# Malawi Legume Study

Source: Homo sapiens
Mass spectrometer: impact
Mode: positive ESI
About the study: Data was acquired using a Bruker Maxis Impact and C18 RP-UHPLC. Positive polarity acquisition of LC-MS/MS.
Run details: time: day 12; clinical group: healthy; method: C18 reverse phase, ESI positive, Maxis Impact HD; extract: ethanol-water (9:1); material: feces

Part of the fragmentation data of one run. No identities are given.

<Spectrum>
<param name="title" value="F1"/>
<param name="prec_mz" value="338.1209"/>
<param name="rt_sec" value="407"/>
<masses>97.0662 90.9723 270.1414 210.1438 177.0188 204.1299 139.0770</masses>
<heights>100 88 70 67 61 61 52</heights>
</Spectrum>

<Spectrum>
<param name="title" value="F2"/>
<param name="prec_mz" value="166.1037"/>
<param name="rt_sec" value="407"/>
<masses>166.1010 124.0877 148.0885 143.9564 84.9592 149.0946 84.0418 125.9876 143.9939</masses>
<heights>100 48 33 11 9 8 8 7 6</heights>
</Spectrum>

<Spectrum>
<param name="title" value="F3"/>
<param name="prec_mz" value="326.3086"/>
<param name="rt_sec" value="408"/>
<masses>326.3100 309.2856 165.1674 83.0861 95.0849 160.0571 247.2528 219.9921 144.1035 149.1348</masses>
<heights>100 9 5 5 4 4 4 4 4 4</heights>
</Spectrum>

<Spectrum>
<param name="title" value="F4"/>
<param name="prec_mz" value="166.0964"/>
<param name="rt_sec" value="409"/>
<masses>166.0997 124.0879 82.0645 95.0619 120.9809 151.0194 122.0724 84.0642 125.9669 143.9970</masses>
<heights>100 94 9 9 8 8 7 6 6 6</heights>
</Spectrum>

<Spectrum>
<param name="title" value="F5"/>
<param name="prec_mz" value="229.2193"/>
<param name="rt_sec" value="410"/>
<masses>229.2197 89.0610 93.0651 135.0485 189.1098 171.1393 190.1334 103.0741 105.0334 145.1209</masses>
<heights>100 17 6 6 6 6 5 5 5 5</heights>
</Spectrum>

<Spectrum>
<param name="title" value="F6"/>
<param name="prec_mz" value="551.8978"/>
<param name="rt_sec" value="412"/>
<masses>117.0933 175.1374 81.0329 186.1223 242.1684 233.1791 546.5918 505.3512 267.7888 422.9638</masses>
<heights>100 45 40 35 23 21 21 20 19 19</heights>
</Spectrum>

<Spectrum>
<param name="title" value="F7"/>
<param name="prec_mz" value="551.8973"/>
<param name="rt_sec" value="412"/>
<masses>117.0909 175.1355 283.0440 525.2684 215.1421 273.1852 259.1237 369.3319 504.9573 337.1079</masses>
<heights>100 78 48 47 46 39 36 36 35 34</heights>
</Spectrum>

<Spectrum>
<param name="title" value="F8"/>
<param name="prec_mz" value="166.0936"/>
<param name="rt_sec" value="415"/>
<masses>124.0873 144.0006 125.0760 107.0646 133.0396 147.0288 84.0438 125.0619 84.9548 120.9839</masses>
<heights>100 13 11 10 8 8 7 7 6 5</heights>
</Spectrum>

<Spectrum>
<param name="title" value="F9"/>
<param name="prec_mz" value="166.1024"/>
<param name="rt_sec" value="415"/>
<masses>166.0987 124.0884 125.0864 148.0919 151.0966 161.9990 123.0936 150.0691 102.9689 122.0760</masses>
<heights>100 73 10 7 5 4 4 4 4 4</heights>
</Spectrum>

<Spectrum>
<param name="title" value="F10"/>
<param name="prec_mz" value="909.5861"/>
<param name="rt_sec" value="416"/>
<masses>909.5809 863.5809 507.2413 112.0301 149.0873 125.0260 866.5874 556.1950 577.2259 128.9553</masses>
<heights>100 11 10 9 9 9 8 7 7 7</heights>
</Spectrum>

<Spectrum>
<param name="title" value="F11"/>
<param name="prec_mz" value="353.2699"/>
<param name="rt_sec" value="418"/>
<masses>353.2683 338.3454 217.0876 230.1583 283.2540 230.1398 193.1555 292.9864 351.2567 83.0869</masses>
<heights>100 9 6 6 6 5 5 5 5 5</heights>
</Spectrum>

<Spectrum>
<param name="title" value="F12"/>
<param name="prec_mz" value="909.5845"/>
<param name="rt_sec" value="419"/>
<masses>909.5862 863.5732 87.0460 465.2388 253.1181 262.2403 198.0912 203.1289 313.1668 747.4934</masses>
<heights>100 16 10 7 7 7 6 6 6 6</heights>
</Spectrum>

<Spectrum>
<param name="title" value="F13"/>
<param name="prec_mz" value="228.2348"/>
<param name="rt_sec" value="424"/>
<masses>228.2373 90.9793 225.9783 156.1026 161.1082 160.0908 178.0198 214.1234 158.9464 136.0903</masses>
<heights>100 27 12 10 10 8 7 7 7 6</heights>
</Spectrum>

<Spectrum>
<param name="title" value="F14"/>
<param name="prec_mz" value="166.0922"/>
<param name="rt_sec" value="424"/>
<masses>124.0882 148.0891 125.0882 107.0126 124.0548 102.9716 84.0439 138.0739 84.9608 83.0586</masses>
<heights>100 20 12 10 9 8 7 7 7 6</heights>
</Spectrum>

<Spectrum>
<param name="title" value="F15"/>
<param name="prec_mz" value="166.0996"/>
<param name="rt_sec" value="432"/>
<masses>166.1003 124.0894 80.9501 148.0896 84.0461 125.0807 107.9675 109.0406 83.0627 81.0400</masses>
<heights>100 82 10 10 8 6 5 4 4 3</heights>
</Spectrum>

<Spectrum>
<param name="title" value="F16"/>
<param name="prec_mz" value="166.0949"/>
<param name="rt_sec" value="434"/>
<masses>124.0886 125.0854 124.0628 84.9613 84.0440 81.0404 148.0753 148.0932 125.0612 143.9966</masses>
<heights>100 9 9 6 6 5 5 5 4 4</heights>
</Spectrum>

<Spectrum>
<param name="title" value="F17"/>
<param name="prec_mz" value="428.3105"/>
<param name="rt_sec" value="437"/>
<masses>426.3656 428.3042 140.0751 85.0302 200.9484 426.1903 426.3106 119.0857 263.9589 90.9775</masses>
<heights>100 79 74 70 55 38 38 37 36 34</heights>
</Spectrum>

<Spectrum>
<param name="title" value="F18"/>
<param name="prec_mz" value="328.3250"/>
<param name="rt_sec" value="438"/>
<masses>328.3291 310.3052 311.2833 157.1022 311.3066 129.1247 188.1111 233.2310 286.1333 190.9693</masses>
<heights>100 11 10 9 8 6 6 6 6 6</heights>
</Spectrum>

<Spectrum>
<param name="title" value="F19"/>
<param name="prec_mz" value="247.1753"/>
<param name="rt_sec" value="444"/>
<masses>124.0882 206.1446 210.1931 228.2330 238.1598 125.0920 228.1420 79.0554 203.0822 229.0910</masses>
<heights>100 16 10 9 9 8 8 7 7 5</heights>
</Spectrum>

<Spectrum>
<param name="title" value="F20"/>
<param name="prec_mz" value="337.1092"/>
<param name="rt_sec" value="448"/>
<masses>337.1089 335.2141 227.0312 148.0896 219.0992 112.0881 331.2127 335.2389 235.1295 184.0836</masses>
<heights>100 3 3 3 3 2 2 2 2 2</heights>
</Spectrum>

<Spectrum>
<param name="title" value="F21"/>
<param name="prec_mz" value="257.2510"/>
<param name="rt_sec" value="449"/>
<masses>257.2506 103.0767 117.0921 89.0620 97.0668 83.0852 85.1000 187.1665 219.1566 129.0932</masses>
<heights>100 18 8 7 6 6 5 5 4 4</heights>
</Spectrum>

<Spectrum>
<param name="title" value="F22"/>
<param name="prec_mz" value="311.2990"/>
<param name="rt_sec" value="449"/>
<masses>265.2567 247.2466 311.3030 270.2807 109.1016 135.1180 115.0789 137.1328 121.1044 97.1017</masses>
<heights>100 88 41 36 30 25 22 21 19 18</heights>
</Spectrum>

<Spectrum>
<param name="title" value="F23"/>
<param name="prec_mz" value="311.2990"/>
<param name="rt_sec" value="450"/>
<masses>270.2833 311.3022 271.2858 125.1316 247.2472 265.2490 121.1029 95.0853 135.1186 309.1366</masses>
<heights>100 17 13 11 11 9 8 8 7 7</heights>
</Spectrum>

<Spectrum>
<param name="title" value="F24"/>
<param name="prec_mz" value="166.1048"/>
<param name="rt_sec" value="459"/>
<masses>124.0877 125.0896 125.0748 120.0786 126.1036 149.0866 123.0938 126.0771 84.0434 94.0669</masses>
<heights>100 17 15 12 7 6 6 5 4 4</heights>
</Spectrum>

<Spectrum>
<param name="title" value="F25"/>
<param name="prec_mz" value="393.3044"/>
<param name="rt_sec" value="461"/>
<masses>393.3065 391.3224 334.9220 337.1146 352.8987 374.1628 329.0195 140.0752 157.1211 386.3435</masses>
<heights>100 23 10 8 7 7 7 7 6 6</heights>
</Spectrum>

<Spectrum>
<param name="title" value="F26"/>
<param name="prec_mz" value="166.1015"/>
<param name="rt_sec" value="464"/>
<masses>166.0995 124.0890 125.0842 149.0918 107.0586 125.1368</masses>
<heights>100 90 17 5 5 3</heights>
</Spectrum>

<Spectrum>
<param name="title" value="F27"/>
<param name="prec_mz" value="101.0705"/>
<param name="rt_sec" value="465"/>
<masses>101.0710 83.0876</masses>
<heights>100 14</heights>
</Spectrum>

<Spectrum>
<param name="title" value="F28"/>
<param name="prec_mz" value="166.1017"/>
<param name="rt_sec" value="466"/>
<masses>166.1001 124.0896 148.0890 125.0735 81.9695 149.0779 120.0823 107.0535 149.0941</masses>
<heights>100 87 11 11 6 6 6 5 4</heights>
</Spectrum>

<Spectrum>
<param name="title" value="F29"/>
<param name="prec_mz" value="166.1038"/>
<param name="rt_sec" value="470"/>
<masses>124.0888 148.0868 125.0742 84.0436 126.0656 125.0286 123.9739</masses>
<heights>100 21 9 6 4 4 4</heights>
</Spectrum>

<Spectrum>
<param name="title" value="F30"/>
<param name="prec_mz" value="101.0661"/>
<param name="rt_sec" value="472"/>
<masses>83.0885</masses>
<heights>100</heights>
</Spectrum>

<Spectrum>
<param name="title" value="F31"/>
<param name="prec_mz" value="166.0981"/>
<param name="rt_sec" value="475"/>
<masses>124.0887 125.0769 125.0914 148.0913 84.0430 133.9804 85.0432 120.0814 123.0934 114.0999</masses>
<heights>100 11 11 10 8 7 6 6 6 5</heights>
</Spectrum>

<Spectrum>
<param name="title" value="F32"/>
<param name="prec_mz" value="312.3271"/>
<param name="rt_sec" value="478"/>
<masses>312.3304 270.2800 279.2541 113.1331 181.0828 216.0821 230.9928 125.0927 254.1522 308.8950</masses>
<heights>100 22 11 9 8 8 7 7 7 7</heights>
</Spectrum>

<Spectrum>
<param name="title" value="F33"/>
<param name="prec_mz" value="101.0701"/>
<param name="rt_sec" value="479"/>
<masses>101.0724 98.0102 82.9366 83.0882</masses>
<heights>100 7 6 6</heights>
</Spectrum>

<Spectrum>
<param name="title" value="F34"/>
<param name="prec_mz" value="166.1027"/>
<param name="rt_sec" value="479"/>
<masses>166.0998 124.0882 148.0882 125.0915 125.0700 81.0422 120.0824 162.0082 81.0204 108.0811</masses>
<heights>100 55 11 8 5 3 3 2 2 2</heights>
</Spectrum>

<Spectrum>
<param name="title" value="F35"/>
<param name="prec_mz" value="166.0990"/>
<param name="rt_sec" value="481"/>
<masses>166.1004 124.0891 125.0745 148.0860 84.0444 107.0621 124.0343 141.0674</masses>
<heights>100 82 13 7 7 3 3 3</heights>
</Spectrum>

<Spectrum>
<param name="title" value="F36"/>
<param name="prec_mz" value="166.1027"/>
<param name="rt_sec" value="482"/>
<masses>166.1012 124.0901 125.0710 151.0138 107.0890 132.0748 123.0951 84.0640 83.0580 84.0793</masses>
<heights>100 88 23 7 6 6 5 5 5 5</heights>
</Spectrum>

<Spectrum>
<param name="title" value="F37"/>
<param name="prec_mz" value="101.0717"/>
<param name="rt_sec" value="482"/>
<masses>101.0718 83.0831</masses>
<heights>100 6</heights>
</Spectrum>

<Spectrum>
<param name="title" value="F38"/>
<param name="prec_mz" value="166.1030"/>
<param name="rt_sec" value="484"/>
<masses>166.1003 124.0883 125.0875 125.0717 148.0882 107.0650 84.0470 81.0489 97.0767 85.0404</masses>
<heights>100 75 17 10 8 6 5 4 4 3</heights>
</Spectrum>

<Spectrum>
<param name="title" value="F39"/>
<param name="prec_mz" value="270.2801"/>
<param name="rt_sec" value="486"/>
<masses>230.1458 175.0810 102.0966 85.1040 124.0926 97.0996 230.1169 253.1496 267.7159 223.0902</masses>
<heights>100 67 60 53 48 43 43 42 42 38</heights>
</Spectrum>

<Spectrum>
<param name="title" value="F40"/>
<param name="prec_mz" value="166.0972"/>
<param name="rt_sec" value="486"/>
<masses>166.1010 124.0887 148.0914 125.0772 123.0932 149.0952 108.0052 98.9123 144.0319 81.0441</masses>
<heights>100 66 8 7 5 4 4 3 3 3</heights>
</Spectrum>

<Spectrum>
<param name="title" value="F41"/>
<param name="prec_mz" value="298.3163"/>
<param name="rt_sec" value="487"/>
<masses>298.3155 252.8780 257.2525 162.9176 184.8971 256.2675 172.0882 209.1133 210.1534 256.1469</masses>
<heights>100 13 12 9 9 8 8 8 7 7</heights>
</Spectrum>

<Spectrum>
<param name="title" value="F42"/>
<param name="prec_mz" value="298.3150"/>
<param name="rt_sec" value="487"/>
<masses>298.3148 184.8905 268.7466 97.1023 145.0340 265.1462 151.1570 225.1285 252.8874 163.1553</masses>
<heights>100 12 5 3 3 3 3 3 3 3</heights>
</Spectrum>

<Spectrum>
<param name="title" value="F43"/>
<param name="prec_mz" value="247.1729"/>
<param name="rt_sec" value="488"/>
<masses>124.0887 247.1758 125.0922 176.0899 165.1159 148.0879 107.9601 124.0565 190.1042 212.1432</masses>
<heights>100 23 10 8 7 6 5 5 5 5</heights>
</Spectrum>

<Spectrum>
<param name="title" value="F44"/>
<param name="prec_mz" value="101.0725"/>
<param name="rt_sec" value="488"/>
<masses>101.0729 98.0080 83.0832</masses>
<heights>100 5 3</heights>
</Spectrum>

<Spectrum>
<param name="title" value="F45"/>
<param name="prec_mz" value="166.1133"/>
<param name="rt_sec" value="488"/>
<masses>124.0892 81.0457 126.0705 107.0614 125.0658 125.0822 84.0493 133.0454 123.0917 123.0578</masses>
<heights>100 8 6 5 5 5 4 4 3 3</heights>
</Spectrum>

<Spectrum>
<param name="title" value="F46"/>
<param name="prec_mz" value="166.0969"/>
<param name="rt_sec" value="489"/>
<masses>166.0998 124.0888 125.0808 148.0918 81.0428 84.0477 108.9998 85.0393 137.1115</masses>
<heights>100 80 8 5 3 3 3 3 2</heights>
</Spectrum>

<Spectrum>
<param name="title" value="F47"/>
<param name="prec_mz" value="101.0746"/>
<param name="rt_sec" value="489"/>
<masses>101.0721 74.9380 83.0839</masses>
<heights>100 5 4</heights>
</Spectrum>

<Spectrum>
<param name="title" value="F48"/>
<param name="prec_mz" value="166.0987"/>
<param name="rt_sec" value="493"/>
<masses>124.0884 166.1017 148.0870 149.0847 84.0460 107.0641 125.0845 127.0889 107.0359 121.0899</masses>
<heights>100 85 9 6 6 5 4 3 3 3</heights>
</Spectrum>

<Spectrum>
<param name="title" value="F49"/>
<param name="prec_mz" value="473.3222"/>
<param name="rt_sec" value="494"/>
<masses>473.3262 361.1975 249.0704 417.2697 471.3474 362.2039 418.2606 184.8855 331.1653 216.1010</masses>
<heights>100 73 49 30 29 20 13 12 12 12</heights>
</Spectrum>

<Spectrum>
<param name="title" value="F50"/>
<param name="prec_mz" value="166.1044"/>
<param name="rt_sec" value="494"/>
<masses>124.0890 166.1005 125.0746 148.0900 84.0463 153.0988 85.0367 151.0826 150.0667</masses>
<heights>100 73 10 8 5 5 4 3 3</heights>
</Spectrum>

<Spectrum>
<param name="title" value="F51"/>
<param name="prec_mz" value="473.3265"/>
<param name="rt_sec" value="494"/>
<masses>473.3195 361.2020 471.3370 305.1365 417.2607 362.2009 249.0719 418.2788 433.2654 226.9558</masses>
<heights>100 76 73 50 44 35 26 14 13 12</heights>
</Spectrum>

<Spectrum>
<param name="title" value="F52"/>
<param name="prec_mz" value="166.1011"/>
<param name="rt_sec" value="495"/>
<masses>124.0885 166.1015 148.0931 125.0851 150.0785 126.0767 83.0606 107.0570 84.0433 150.0393</masses>
<heights>100 73 14 7 4 4 3 3 3 3</heights>
</Spectrum>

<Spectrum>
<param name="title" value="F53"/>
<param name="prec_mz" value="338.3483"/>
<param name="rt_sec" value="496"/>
<masses>338.3476 321.3212 80.9497 137.1345 95.0895 333.9916 156.1394 190.9106 182.0229 184.8886</masses>
<heights>100 30 18 14 11 10 10 9 9 9</heights>
</Spectrum>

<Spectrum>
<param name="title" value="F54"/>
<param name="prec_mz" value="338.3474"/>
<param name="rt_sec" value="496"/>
<masses>338.3492 321.3198 303.3051 97.1024 109.1039 163.1483 142.1254 135.1204 268.2657 111.1177</masses>
<heights>100 11 7 6 5 5 3 3 3 3</heights>
</Spectrum>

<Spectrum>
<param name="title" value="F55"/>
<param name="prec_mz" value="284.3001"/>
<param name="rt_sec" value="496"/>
<masses>284.2995 214.1163 148.0482 85.0995 148.9067 208.0960 266.2812 223.0955 187.1264 210.2215</masses>
<heights>100 7 7 6 6 6 6 5 5 4</heights>
</Spectrum>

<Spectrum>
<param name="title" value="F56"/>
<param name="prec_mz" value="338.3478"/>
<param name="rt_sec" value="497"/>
<masses>338.3481 321.3207 109.1032 303.3153 97.1016 83.0853 322.3236 170.1601 137.1341 100.0771</masses>
<heights>100 11 6 5 5 5 5 4 4 3</heights>
</Spectrum>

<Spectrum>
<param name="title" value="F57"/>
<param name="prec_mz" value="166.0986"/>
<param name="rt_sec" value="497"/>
<masses>124.0877 166.1002 125.0722 120.0827 108.0458 106.0402 123.0979 84.0424 83.0627 125.0969</masses>
<heights>100 89 9 9 7 5 5 5 4 4</heights>
</Spectrum>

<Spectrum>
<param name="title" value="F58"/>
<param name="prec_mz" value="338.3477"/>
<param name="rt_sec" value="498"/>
<masses>338.3461 321.3223 83.0869 135.1191 303.3065 114.0943 97.1035 125.1002 322.3231 109.1064</masses>
<heights>100 11 9 8 6 6 5 4 4 4</heights>
</Spectrum>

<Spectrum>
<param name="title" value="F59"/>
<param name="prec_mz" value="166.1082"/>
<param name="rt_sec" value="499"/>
<masses>124.0894 125.0747 148.0884 151.0141 124.0614 149.0912 123.0915 148.1252 83.0602</masses>
<heights>100 18 14 8 7 5 4 4 3</heights>
</Spectrum>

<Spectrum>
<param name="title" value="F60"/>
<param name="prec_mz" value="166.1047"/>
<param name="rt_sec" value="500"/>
<masses>124.0882 125.0757 148.0899 85.0381 124.1173 84.0434 123.0998 80.9492 81.0432 108.0619</masses>
<heights>100 16 10 7 6 6 6 5 4 4</heights>
</Spectrum>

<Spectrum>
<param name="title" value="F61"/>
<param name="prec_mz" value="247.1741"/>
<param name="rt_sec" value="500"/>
<masses>124.0885 107.9658 125.0919 206.1527 83.0501 164.9946 190.9882 148.0872 217.0766 134.9705</masses>
<heights>100 12 11 7 6 6 6 5 5 5</heights>
</Spectrum>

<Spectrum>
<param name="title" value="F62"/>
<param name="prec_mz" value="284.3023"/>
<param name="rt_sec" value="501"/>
<masses>284.2990 240.1048 115.9695 83.0888 107.9678 202.1316 265.2057 101.0598 111.0478 139.0116</masses>
<heights>100 4 4 4 4 4 4 4 4 4</heights>
</Spectrum>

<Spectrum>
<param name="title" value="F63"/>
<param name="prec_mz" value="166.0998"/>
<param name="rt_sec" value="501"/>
<masses>166.1008 124.0894 125.0789 81.0402 124.0515 106.0750 148.0853 107.0172</masses>
<heights>100 88 10 4 3 3 3 3</heights>
</Spectrum>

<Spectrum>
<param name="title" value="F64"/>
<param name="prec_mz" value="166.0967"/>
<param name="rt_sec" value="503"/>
<masses>124.0901 148.0880 125.0933 125.0752 149.0905 132.9824 149.0730 97.0679 126.0896</masses>
<heights>100 14 10 6 6 5 4 4 3</heights>
</Spectrum>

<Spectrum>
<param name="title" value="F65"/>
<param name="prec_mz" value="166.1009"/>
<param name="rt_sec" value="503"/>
<masses>166.1013 124.0886 125.0856 151.0150 84.0469 148.0920 120.0834 133.0422 107.0860 149.0543</masses>
<heights>100 56 6 5 5 5 3 3 2 2</heights>
</Spectrum>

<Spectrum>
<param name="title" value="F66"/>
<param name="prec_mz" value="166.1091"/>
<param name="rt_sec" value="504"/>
<masses>124.0895 125.0711 126.0683 138.0983 124.0495 148.0840 121.0812 125.0913</masses>
<heights>100 11 5 5 4 3 3 3</heights>
</Spectrum>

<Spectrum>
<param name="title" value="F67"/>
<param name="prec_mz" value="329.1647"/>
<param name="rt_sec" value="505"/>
<masses>329.1653 90.9803 162.9128 208.1393 311.2896 125.0735 137.0556 261.0993 289.1623 163.1132</masses>
<heights>100 26 12 10 10 9 8 8 8 8</heights>
</Spectrum>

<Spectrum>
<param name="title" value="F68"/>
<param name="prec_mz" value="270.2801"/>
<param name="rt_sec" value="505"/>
<masses>230.1434 85.0501 149.0702 214.1026 169.0279 183.1046 200.9584 148.0871 242.1136 103.0780</masses>
<heights>100 36 34 33 31 26 24 23 22 20</heights>
</Spectrum>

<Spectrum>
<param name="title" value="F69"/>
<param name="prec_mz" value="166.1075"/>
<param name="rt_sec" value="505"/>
<masses>124.0890 125.0827 107.0583 109.0828 84.0495 107.9723 83.0621 79.0539 149.0830 150.0704</masses>
<heights>100 14 10 4 4 4 3 3 3 3</heights>
</Spectrum>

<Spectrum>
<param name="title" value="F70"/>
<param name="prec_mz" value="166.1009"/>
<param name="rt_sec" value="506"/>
<masses>166.1015 124.0899 125.0713 148.0921 126.0776 149.0929 150.0951 132.0223</masses>
<heights>100 72 7 5 5 3 3 2</heights>
</Spectrum>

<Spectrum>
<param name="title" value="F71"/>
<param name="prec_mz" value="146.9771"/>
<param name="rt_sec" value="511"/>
<masses>123.9639 146.9788 104.0459 130.0248 132.9651 87.0385 108.0569 103.0496 122.9693 87.0146</masses>
<heights>100 43 20 12 9 8 8 7 7 5</heights>
</Spectrum>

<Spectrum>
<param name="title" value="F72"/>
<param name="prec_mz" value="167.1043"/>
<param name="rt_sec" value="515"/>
<masses>124.0870 125.0747 149.0785 152.0006</masses>
<heights>100 8 4 3</heights>
</Spectrum>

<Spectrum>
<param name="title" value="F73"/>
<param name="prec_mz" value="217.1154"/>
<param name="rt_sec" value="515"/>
<masses>90.9768 80.9478 199.0810 135.0832 190.1039 134.0714 196.1944 198.1441 159.0768 197.1766</masses>
<heights>100 74 62 35 35 32 32 32 31 28</heights>
</Spectrum>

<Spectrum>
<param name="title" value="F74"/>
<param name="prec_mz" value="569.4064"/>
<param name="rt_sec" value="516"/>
<masses>226.9504 186.1263 175.1350 117.0926 567.3543 158.9687 233.1775 424.7285 525.7902 567.2979</masses>
<heights>100 95 87 76 74 73 52 45 43 41</heights>
</Spectrum>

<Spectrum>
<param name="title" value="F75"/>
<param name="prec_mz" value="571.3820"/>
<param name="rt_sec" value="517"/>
<masses>571.3876 302.2095 215.1466 346.7907 186.1247 200.9528 569.3330 183.2154 565.9420 528.3838</masses>
<heights>100 30 29 27 24 20 18 17 17 16</heights>
</Spectrum>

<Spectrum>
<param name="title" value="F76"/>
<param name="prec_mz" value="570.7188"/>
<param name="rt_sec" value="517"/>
<masses>570.7173 186.1257 81.0311 117.0892 175.1328 200.9574 267.1790 568.5646 438.2917 567.3635</masses>
<heights>100 15 9 8 8 6 6 5 5 5</heights>
</Spectrum>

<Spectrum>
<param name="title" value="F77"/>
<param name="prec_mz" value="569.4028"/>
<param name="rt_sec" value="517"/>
<masses>186.1256 226.9470 215.1502 300.2913 371.2491 117.0883 148.0068 157.1104 409.7572 216.9214</masses>
<heights>100 59 57 56 51 47 46 44 43 42</heights>
</Spectrum>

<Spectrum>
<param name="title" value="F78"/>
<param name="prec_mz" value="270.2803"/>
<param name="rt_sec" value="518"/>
<masses>270.2805 231.1338 209.0452 124.0915 148.0889 254.2558 229.1152 176.1437 230.1405 240.2312</masses>
<heights>100 14 11 10 9 9 8 7 7 6</heights>
</Spectrum>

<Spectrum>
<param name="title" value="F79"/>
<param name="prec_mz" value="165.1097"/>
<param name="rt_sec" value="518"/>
<masses>124.0866 165.1128 148.0861 107.0585 120.0816 145.1108 125.0883 125.0690 123.0971</masses>
<heights>100 39 31 13 9 7 5 4 4</heights>
</Spectrum>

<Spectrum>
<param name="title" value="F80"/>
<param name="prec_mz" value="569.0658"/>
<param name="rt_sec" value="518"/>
<masses>81.0293 247.8361 186.1308 175.1360 226.9515 215.1483 566.5466 567.3692 233.1729 352.8048</masses>
<heights>100 67 66 59 56 49 43 42 38 33</heights>
</Spectrum>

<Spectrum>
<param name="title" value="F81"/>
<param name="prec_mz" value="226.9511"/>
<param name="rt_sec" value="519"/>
<masses>90.9768 158.9647 174.0627 181.1338 184.9799 143.9591 161.0200 139.9854 179.9597 125.0320</masses>
<heights>100 20 13 11 11 9 9 9 8 8</heights>
</Spectrum>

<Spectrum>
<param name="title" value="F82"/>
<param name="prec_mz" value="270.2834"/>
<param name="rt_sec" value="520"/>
<masses>148.0893 113.1064 122.0133 88.0733 189.0918 230.1371 229.1086 168.0436 201.1154 205.0083</masses>
<heights>100 68 51 46 43 42 39 30 30 30</heights>
</Spectrum>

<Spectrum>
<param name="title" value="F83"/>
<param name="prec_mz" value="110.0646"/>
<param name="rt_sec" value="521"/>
<masses>97.0085 88.0032 106.0156 78.9926</masses>
<heights>100 87 30 26</heights>
</Spectrum>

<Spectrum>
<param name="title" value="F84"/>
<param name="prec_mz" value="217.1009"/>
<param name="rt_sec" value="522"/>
<masses>90.9776 80.9470 173.9883 176.1114 197.1203 174.1036 82.9435 133.0763 175.0035 177.1089</masses>
<heights>100 93 65 42 38 37 35 35 33 27</heights>
</Spectrum>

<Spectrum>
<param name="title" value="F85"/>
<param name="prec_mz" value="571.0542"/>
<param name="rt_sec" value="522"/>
<masses>571.0561 81.0273 117.0912 271.1616 563.3792 87.0423 505.3297 302.2132 175.1337 300.2911</masses>
<heights>100 19 16 9 9 8 8 8 7 7</heights>
</Spectrum>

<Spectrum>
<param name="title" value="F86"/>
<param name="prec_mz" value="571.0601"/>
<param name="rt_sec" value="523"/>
<masses>117.0919 81.0298 300.2893 569.4095 289.8663 157.1022 324.8039 331.2141 389.2597 346.7949</masses>
<heights>100 37 37 36 35 32 31 31 24 23</heights>
</Spectrum>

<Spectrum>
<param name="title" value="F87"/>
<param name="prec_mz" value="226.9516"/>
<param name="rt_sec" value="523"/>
<masses>90.9763 158.9626 202.9846 168.0813 179.9861 127.0487 80.9342 211.0965 187.0941 209.0914</masses>
<heights>100 36 10 7 7 7 6 6 6 6</heights>
</Spectrum>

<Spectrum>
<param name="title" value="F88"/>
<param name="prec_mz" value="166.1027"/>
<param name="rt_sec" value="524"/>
<masses>124.0874 125.0714 148.0874 124.0652 107.0561 84.0434 147.0379 150.0727</masses>
<heights>100 10 8 6 6 6 4 3</heights>
</Spectrum>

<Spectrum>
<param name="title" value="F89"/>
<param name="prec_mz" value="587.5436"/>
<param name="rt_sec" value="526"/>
<masses>587.5469 117.0880 186.1160 284.8155 80.9454 494.4750 115.0819 405.9958 584.8630 190.9050</masses>
<heights>100 18 18 13 12 10 9 8 8 8</heights>
</Spectrum>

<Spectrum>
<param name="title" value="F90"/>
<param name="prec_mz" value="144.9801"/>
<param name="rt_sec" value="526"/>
<masses>121.9656 144.9822 131.9602</masses>
<heights>100 34 14</heights>
</Spectrum>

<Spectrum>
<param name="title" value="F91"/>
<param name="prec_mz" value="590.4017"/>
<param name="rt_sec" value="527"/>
<masses>590.4033 587.5508 588.5542 117.0890 587.4754 244.1662 215.1469 118.0932 186.1316 184.8898</masses>
<heights>100 80 43 15 10 9 7 7 7 6</heights>
</Spectrum>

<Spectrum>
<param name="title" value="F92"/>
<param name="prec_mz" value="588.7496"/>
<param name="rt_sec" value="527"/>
<masses>186.1264 81.0302 244.1682 302.2086 175.1307 360.2535 310.3103 117.0910 157.1065 585.4219</masses>
<heights>100 89 75 54 48 48 40 39 38 37</heights>
</Spectrum>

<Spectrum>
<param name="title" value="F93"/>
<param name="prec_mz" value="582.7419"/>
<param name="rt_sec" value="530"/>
<masses>117.0902 81.0309 233.1791 184.8858 579.8907 273.1913 87.0436 438.2842 101.0975 580.4106</masses>
<heights>100 47 35 33 30 25 24 22 22 21</heights>
</Spectrum>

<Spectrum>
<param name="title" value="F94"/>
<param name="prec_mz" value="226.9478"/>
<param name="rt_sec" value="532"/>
<masses>90.9755 158.9641 185.0926 124.0868 213.1353 211.0831 202.9939 117.9849 188.1291 200.1262</masses>
<heights>100 20 7 6 6 6 5 5 5 5</heights>
</Spectrum>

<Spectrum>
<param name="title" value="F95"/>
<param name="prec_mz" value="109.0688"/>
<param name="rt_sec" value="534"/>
<masses>109.0756 108.0784</masses>
<heights>100 19</heights>
</Spectrum>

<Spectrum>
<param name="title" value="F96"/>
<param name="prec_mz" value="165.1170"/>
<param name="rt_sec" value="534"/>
<masses>124.0874 148.0865 107.0621 83.0607 108.0082 84.0429 84.0602 150.1035 123.0923 125.0900</masses>
<heights>100 20 5 5 5 5 5 5 5 4</heights>
</Spectrum>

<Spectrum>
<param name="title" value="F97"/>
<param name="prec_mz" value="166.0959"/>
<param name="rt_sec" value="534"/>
<masses>124.0874 166.0976 148.0847 84.0439 125.0847 107.0581 83.0597</masses>
<heights>100 85 12 5 5 5 5</heights>
</Spectrum>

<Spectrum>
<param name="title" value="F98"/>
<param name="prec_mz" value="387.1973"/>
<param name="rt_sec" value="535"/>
<masses>387.2014 385.2579 184.8873 80.9460 385.1750 90.9770 341.2025 306.1640 320.8719 216.9224</masses>
<heights>100 41 26 25 22 15 14 11 11 10</heights>
</Spectrum>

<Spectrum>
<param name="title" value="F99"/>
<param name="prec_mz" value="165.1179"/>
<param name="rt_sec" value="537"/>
<masses>124.0865 125.0738 83.0609 107.0609 123.0906 138.0963 140.0722 148.0888 163.0975 110.0829</masses>
<heights>100 18 9 5 4 4 4 4 4 3</heights>
</Spectrum>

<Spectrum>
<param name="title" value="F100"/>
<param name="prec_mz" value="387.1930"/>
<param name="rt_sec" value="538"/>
<masses>184.8917 385.2627 80.9466 216.9190 320.8634 385.1602 341.1969 235.1054 286.0829 97.0650</masses>
<heights>100 97 90 71 61 54 52 48 43 41</heights>
</Spectrum>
